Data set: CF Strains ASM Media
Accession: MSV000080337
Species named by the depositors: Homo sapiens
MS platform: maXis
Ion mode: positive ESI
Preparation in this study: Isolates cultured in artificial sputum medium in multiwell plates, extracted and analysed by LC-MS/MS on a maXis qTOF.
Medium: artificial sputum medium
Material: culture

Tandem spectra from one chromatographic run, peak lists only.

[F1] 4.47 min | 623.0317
190.9758 163
351.9638 226
357.0940 182
393.9693 170
413.9803 266
455.9836 212
475.9986 278
477.9894 546
478.0771 250
478.9716 168
540.0068 999
541.0055 215
558.0156 229
623.0322 887

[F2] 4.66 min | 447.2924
136.0604 120
158.0136 127
158.0711 116
161.1298 105
170.0253 99
174.0614 103
208.8122 114
229.1418 127
230.0894 186
266.9297 105
277.1422 114
337.0754 110
435.2440 122
447.2918 999

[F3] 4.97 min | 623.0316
113.0398 258
125.9869 230
295.0783 247
331.9454 286
395.9628 258
413.9771 327
415.9665 226
437.6651 233
455.9905 289
457.9806 286
477.9935 512
540.0076 672
558.0172 689
623.0317 999

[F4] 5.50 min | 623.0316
147.0176 196
217.9677 193
415.9696 277
456.0027 263
457.9773 236
475.9933 357
477.9901 491
479.0082 215
540.0042 958
541.0042 244
558.0125 304
559.0424 239
621.4261 201
623.0324 999

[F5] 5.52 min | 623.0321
131.0004 119
247.9902 121
248.9929 114
269.9378 107
270.9952 111
393.9803 337
413.9789 139
475.9979 187
477.9915 181
540.0048 718
541.0021 220
541.0115 121
558.0170 213
623.0339 999

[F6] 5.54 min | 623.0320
287.9278 166
291.9388 181
331.9529 214
393.9665 257
395.9706 164
455.9800 322
455.9872 170
456.0248 235
475.9937 281
477.9886 427
540.0047 952
558.0162 203
621.4136 460
623.0322 999

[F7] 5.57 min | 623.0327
289.9417 157
291.9426 195
353.9565 165
391.9721 187
393.9694 221
413.9820 161
455.9837 263
476.0046 165
477.9903 299
540.0045 999
541.0189 201
558.0143 187
621.4188 926
623.0306 755

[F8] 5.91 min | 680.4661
125.1007 433
168.0640 404
182.1579 397
234.1099 448
292.9283 411
339.7603 521
341.2129 595
362.1989 506
365.1824 404
385.2029 470
510.9712 565
561.3261 397
622.0197 492
680.4615 999

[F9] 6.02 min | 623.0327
125.9936 250
168.0123 196
254.9278 214
289.9434 256
393.9752 364
394.0383 235
413.9772 232
415.9798 241
427.9265 208
455.9817 238
477.9876 403
540.0073 990
558.0120 575
623.0282 999

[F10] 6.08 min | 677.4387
91.0592 39
96.0793 47
117.0910 42
139.0047 37
167.8988 43
273.0737 38
289.0147 43
332.3115 44
407.2356 38
437.1918 999
438.1954 264
439.2027 58
440.5019 38
608.3745 37

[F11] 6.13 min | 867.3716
124.0865 55
213.1114 43
224.9367 46
259.1283 44
296.8500 45
305.3108 58
325.6739 47
437.1916 134
438.1896 87
439.8474 51
449.0501 60
453.1687 999
454.1709 294
455.1676 315

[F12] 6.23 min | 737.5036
120.9817 131
164.9395 109
215.7806 122
258.0987 109
310.7495 146
324.1508 109
374.8094 124
437.1884 416
552.9542 137
584.4471 129
637.3351 122
644.0102 163
735.0164 122
737.5056 999

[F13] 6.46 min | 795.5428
117.0907 68
160.8094 88
176.1419 69
283.0639 75
352.0293 75
367.1441 66
413.0283 71
421.2822 70
449.2939 66
453.3099 68
555.1859 66
624.9597 75
790.5822 112
795.5401 999

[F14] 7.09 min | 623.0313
125.9914 254
264.2701 225
265.0104 284
267.9441 181
329.9567 181
393.9684 238
415.9640 371
455.9864 330
477.9889 319
494.0043 214
540.0056 807
541.0233 292
558.0106 227
623.0320 999

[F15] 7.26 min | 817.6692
123.1120 107
181.0862 121
181.1210 105
184.0747 999
185.0722 90
212.1057 97
222.1490 94
321.2623 120
331.2328 110
369.1472 109
486.1742 99
525.2596 116
738.5516 110
815.5042 110

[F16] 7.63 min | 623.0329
217.1291 207
289.9349 230
325.2665 213
351.9583 274
353.9645 210
393.9721 530
415.9712 297
455.9805 268
475.9952 251
477.9888 527
540.0065 987
558.0168 423
619.4351 464
623.0292 999

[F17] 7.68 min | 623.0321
250.9223 181
283.2781 198
351.9634 238
353.9492 243
391.9715 203
477.9918 243
478.0727 176
523.3503 213
540.0098 882
556.9957 201
558.0129 379
619.4387 188
620.4443 350
623.0309 999

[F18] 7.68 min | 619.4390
181.9617 255
285.9442 281
289.9447 251
300.7567 262
349.9701 386
452.8744 251
457.9905 262
477.9932 366
478.0089 320
540.0049 637
558.0185 397
559.0195 320
592.3840 293
619.4335 999

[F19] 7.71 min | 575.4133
89.0615 79
93.0714 110
123.1141 82
242.2822 116
301.1569 73
321.2350 96
343.2201 74
347.0793 78
405.2365 99
417.2477 121
441.2867 113
551.1890 82
572.5710 92
575.4127 999

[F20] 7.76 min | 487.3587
111.0452 94
155.1061 110
157.0705 119
233.1857 111
321.2442 96
331.1458 110
344.1561 107
369.2118 94
372.1703 106
373.1911 106
404.7844 98
422.8304 94
448.5025 119
487.3597 999

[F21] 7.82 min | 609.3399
153.0533 65
155.1087 72
178.1344 92
236.1427 72
288.9305 61
303.0816 61
320.2512 65
321.2425 77
339.1190 85
368.9906 73
401.9700 79
479.1430 72
508.6771 65
609.3386 999

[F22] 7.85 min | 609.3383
115.9582 70
131.0050 63
157.1006 57
165.0878 60
184.0676 59
245.1342 76
262.8891 57
263.1728 61
264.2672 64
291.1887 57
317.1002 65
319.2702 65
468.4171 59
609.3390 999

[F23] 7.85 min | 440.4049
87.0620 695
95.0863 531
102.0960 460
124.9361 429
140.0803 414
178.9791 429
191.0392 476
250.2807 460
283.2573 921
307.1024 507
323.2425 421
333.1676 492
340.3227 999
354.2153 515

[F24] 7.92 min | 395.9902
83.0872 880
95.9119 894
102.9776 986
133.0881 631
171.0248 644
180.1031 631
184.0700 973
195.1221 999
362.1644 815
364.3467 841
373.2220 618
380.3096 618
391.2301 631
394.2082 579

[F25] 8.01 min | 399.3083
95.0903 132
99.0798 117
109.0996 176
110.0735 115
112.0468 123
123.1166 135
130.0622 137
145.0145 146
167.1145 115
193.0421 123
253.1731 135
283.2786 174
291.0194 121
399.3083 999

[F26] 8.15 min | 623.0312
331.9612 212
386.7916 203
393.9693 366
395.9781 209
413.9767 267
415.9705 279
440.9276 206
455.9829 398
477.9886 540
478.9946 212
540.0020 729
540.9919 221
558.0170 221
623.0287 999

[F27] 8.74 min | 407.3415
85.1051 128
93.0695 106
133.0881 108
169.0573 123
184.0723 622
184.0998 120
222.0955 111
264.2686 177
279.1613 109
283.3184 120
405.2284 120
405.2564 102
405.2949 137
407.3416 999

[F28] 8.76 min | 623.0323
115.0885 244
244.2664 241
264.2670 267
265.2671 287
282.2838 399
333.9491 287
351.9637 326
395.9622 241
475.9881 399
477.9955 415
540.0027 999
540.9995 393
558.0196 320
623.0297 752

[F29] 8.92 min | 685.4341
81.0720 199
117.0889 108
135.1299 97
184.0754 186
203.9746 120
237.2188 160
242.2851 123
347.0902 96
353.2838 113
422.2296 110
545.4540 104
547.4747 274
548.4660 168
685.4337 999

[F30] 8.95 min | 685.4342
111.1037 86
113.0989 86
141.1313 106
149.1314 95
154.0852 106
165.1616 86
184.0719 131
185.0800 198
221.1758 98
316.2855 87
417.1714 100
547.4760 345
683.0460 100
685.4332 999

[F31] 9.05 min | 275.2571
79.0550 147
107.0720 145
125.1160 187
143.0768 167
146.0585 182
147.0679 160
154.0778 136
168.0790 140
175.0635 999
176.0689 127
186.0542 136
189.0795 131
202.0881 227
203.0812 129

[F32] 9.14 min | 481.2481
139.9909 98
176.0658 99
181.1609 101
211.0677 94
219.8677 116
275.0782 103
275.7346 91
287.0616 93
290.1719 86
320.9560 131
326.2806 98
396.1803 88
425.1889 138
481.2462 999

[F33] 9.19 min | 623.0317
107.9728 216
115.0772 216
264.2689 829
265.2734 490
269.9391 216
331.9597 338
353.9547 309
455.9823 348
477.9808 229
540.0112 799
558.0104 309
619.3631 319
621.4089 248
623.0301 999

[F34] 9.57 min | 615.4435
79.0674 161
101.0765 124
153.9323 108
201.1680 130
215.0075 128
284.2727 128
313.2003 139
313.2988 114
319.2307 124
328.1969 143
335.2219 116
353.2876 112
583.2751 108
615.4442 999

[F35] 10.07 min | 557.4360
140.0662 147
195.0938 122
207.1011 142
312.3077 137
330.8964 152
331.7539 174
397.2769 140
457.2807 137
473.4078 120
515.3250 196
521.5303 149
554.4703 120
555.4491 191
557.4380 999

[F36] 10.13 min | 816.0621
117.0891 296
175.1344 216
184.0744 999
186.1234 424
215.1413 246
244.1690 360
291.0430 152
291.2246 172
617.5984 176
634.6089 202
635.6080 154
796.6651 412
813.6795 172
816.0623 306

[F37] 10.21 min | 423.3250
112.1202 63
125.9267 84
132.0786 86
138.0945 58
147.0054 63
156.1277 68
195.1353 88
234.7364 76
335.1331 67
353.2466 59
405.4165 79
408.2964 77
421.3234 108
423.3249 999

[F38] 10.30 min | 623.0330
264.2684 999
265.2714 166
282.2824 166
351.9615 229
475.9936 289
477.9901 302
540.0075 596
558.0142 285
559.0197 241
604.5964 168
606.6074 183
619.3757 194
621.3606 185
623.0309 566

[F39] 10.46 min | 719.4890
99.0776 171
175.1342 272
177.1168 318
184.0746 600
229.1388 182
254.7913 168
264.1810 161
575.5042 773
576.5072 787
577.5152 999
578.5253 443
578.6201 161
579.5381 175
587.5411 196

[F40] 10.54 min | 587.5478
115.0800 104
138.9743 127
283.2647 104
351.1055 96
425.0530 120
449.3619 104
459.3531 125
506.5316 125
529.3447 120
531.2994 102
532.2575 127
572.4761 108
585.4187 135
587.5458 999

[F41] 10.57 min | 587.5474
95.0881 116
111.0430 95
149.1315 91
258.8242 107
281.3009 93
347.2050 93
365.1056 102
385.2097 96
472.0113 102
501.3503 98
532.1240 96
585.3555 104
585.4836 95
587.5477 999

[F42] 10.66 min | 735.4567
86.0982 252
184.0738 999
197.0868 256
239.2317 264
295.1844 256
298.1529 319
382.3167 269
415.3225 260
485.3458 327
597.4773 500
619.5308 676
695.4651 311
697.4819 285
735.4489 781

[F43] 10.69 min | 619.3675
105.9867 262
264.2692 999
291.9385 478
347.9649 334
358.1578 267
362.3988 267
378.8033 292
393.9831 292
455.9880 284
476.0193 271
477.9877 322
540.0071 889
617.5794 449
619.3658 876

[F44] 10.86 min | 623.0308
264.2689 999
265.2669 745
265.2951 209
282.2801 503
316.9437 200
331.9597 197
415.9758 236
477.9780 357
540.0057 209
558.0146 460
619.3660 266
621.3657 321
621.4036 348
623.0335 363

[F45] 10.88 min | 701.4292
86.0982 106
165.1667 107
184.0734 661
185.0804 104
200.1188 208
203.1350 99
264.2688 139
339.2869 104
380.7399 126
521.5114 145
588.1359 112
605.5601 136
682.5474 106
701.4280 999

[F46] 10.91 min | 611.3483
99.1193 142
99.9820 149
195.0355 142
281.2879 145
282.2756 149
313.1819 999
314.1871 264
315.1928 264
502.2772 149
532.0421 147
553.3891 394
554.3887 805
555.4061 224
609.3400 455

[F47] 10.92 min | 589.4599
123.0479 178
137.1314 144
159.1174 199
177.1248 206
178.1580 147
204.9836 128
216.9267 128
217.1874 123
327.3546 147
333.1671 123
350.2154 140
447.2906 163
587.4207 123
587.5491 999

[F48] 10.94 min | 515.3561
130.0872 110
177.0983 106
256.2625 128
275.2327 112
289.8059 94
326.8081 91
336.7973 94
359.2080 99
426.7838 84
453.7884 123
471.3032 110
483.4597 93
513.3648 94
515.3536 999

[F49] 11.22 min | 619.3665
264.2649 999
287.2068 390
331.9659 360
351.9595 367
415.9781 343
441.9977 343
459.9846 343
490.3047 431
516.3189 420
535.4366 343
540.0079 768
573.3544 461
602.5843 343
619.3652 976

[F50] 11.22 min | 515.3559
133.0906 124
146.0696 131
190.9735 114
245.0784 118
261.0939 114
284.2767 156
300.9505 150
301.2885 114
319.8142 131
500.4529 141
501.3515 120
513.3420 232
513.4002 135
515.3581 999

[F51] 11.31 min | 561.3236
107.0598 156
134.0922 156
163.1524 163
282.2816 259
310.3086 235
327.3516 141
445.0198 141
457.2656 170
515.8172 137
518.1177 156
558.4495 170
559.3787 491
559.5175 678
561.3310 999

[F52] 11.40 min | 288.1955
140.0543 149
146.0607 297
147.0667 305
147.0935 140
148.0740 161
163.1142 151
174.0598 130
175.0640 804
177.1328 126
186.0532 362
216.1254 177
228.1020 149
286.1819 157
288.1931 999

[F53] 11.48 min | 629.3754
87.0436 130
163.0995 146
211.0971 150
216.0297 123
265.2737 139
276.8587 150
283.2572 153
299.0675 106
315.1816 120
406.8801 125
497.2745 118
611.4497 130
612.5709 113
629.3732 999

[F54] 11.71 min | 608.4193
87.0488 136
111.0660 56
143.8363 58
264.2644 84
273.1424 48
281.2841 57
282.2820 57
330.2525 52
419.2894 55
462.4593 55
487.1950 52
605.4174 54
606.5496 72
608.4187 999

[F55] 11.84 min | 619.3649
87.0489 269
100.0793 301
175.1330 274
264.2651 265
283.2714 283
309.9511 260
320.3113 260
335.1694 265
487.3621 274
488.2138 283
496.8340 283
540.0066 598
573.3629 365
619.3654 999

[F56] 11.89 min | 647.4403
111.0474 182
262.2738 204
264.2701 999
265.2751 255
282.2758 230
363.2738 227
535.3381 246
537.3420 204
576.4932 290
591.3920 246
608.4236 645
609.4155 319
609.4984 191
647.4312 361

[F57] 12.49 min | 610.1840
167.0572 298
221.0905 215
222.0844 167
239.0965 363
266.9940 225
282.0530 177
285.0078 692
286.0078 499
299.0591 298
355.0690 999
356.0715 298
357.0677 256
415.0318 209
418.9919 298

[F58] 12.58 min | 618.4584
158.9620 153
177.1326 139
180.9869 112
253.2546 101
264.2777 157
282.2751 119
305.0430 115
393.9709 103
540.0118 137
560.5010 999
561.4993 276
562.5084 121
573.3790 117
615.2823 121

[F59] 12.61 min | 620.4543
82.9474 278
125.9887 370
204.9034 331
236.2456 292
264.2675 979
390.9887 322
478.0407 312
560.4958 999
561.5024 677
562.4998 278
563.5057 283
576.3710 390
602.0541 278
618.5866 390

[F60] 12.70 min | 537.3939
111.1182 25
121.1064 26
226.9051 22
252.2679 82
252.3092 22
256.2622 36
264.1499 23
264.2682 999
265.2711 209
282.2796 202
283.2558 24
283.2818 67
369.2048 48
537.3922 957

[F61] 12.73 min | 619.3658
178.9073 186
262.2642 206
263.8924 200
264.2661 513
282.2734 440
407.1278 186
522.4070 226
537.3953 193
538.0243 186
558.0217 263
560.3888 200
577.3460 250
616.5762 253
619.3657 999

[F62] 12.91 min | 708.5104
184.0706 174
420.0426 102
495.2668 528
496.2661 204
551.3264 999
552.3289 377
552.4496 99
553.3359 192
607.3884 883
607.4506 137
608.3938 547
663.4549 875
664.4595 342
665.4647 148

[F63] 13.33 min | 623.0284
149.9484 596
163.0305 470
247.2457 463
252.8692 450
269.9345 450
274.9297 410
289.9465 456
391.0335 430
393.9739 655
455.9874 476
475.9893 576
477.9931 728
540.0018 886
623.0345 999

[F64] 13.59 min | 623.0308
289.9440 174
353.9479 185
393.9728 168
413.9673 139
415.9637 176
455.9863 237
475.9915 272
477.9895 317
479.0088 145
540.0060 871
541.0051 275
558.0155 440
559.0250 192
623.0304 999

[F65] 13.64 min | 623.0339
291.9339 171
351.9609 252
393.9714 217
413.9796 211
415.9704 321
455.9865 313
474.7707 179
475.9950 340
477.9812 405
520.0074 206
521.0622 173
540.0037 999
558.0167 319
623.0399 989
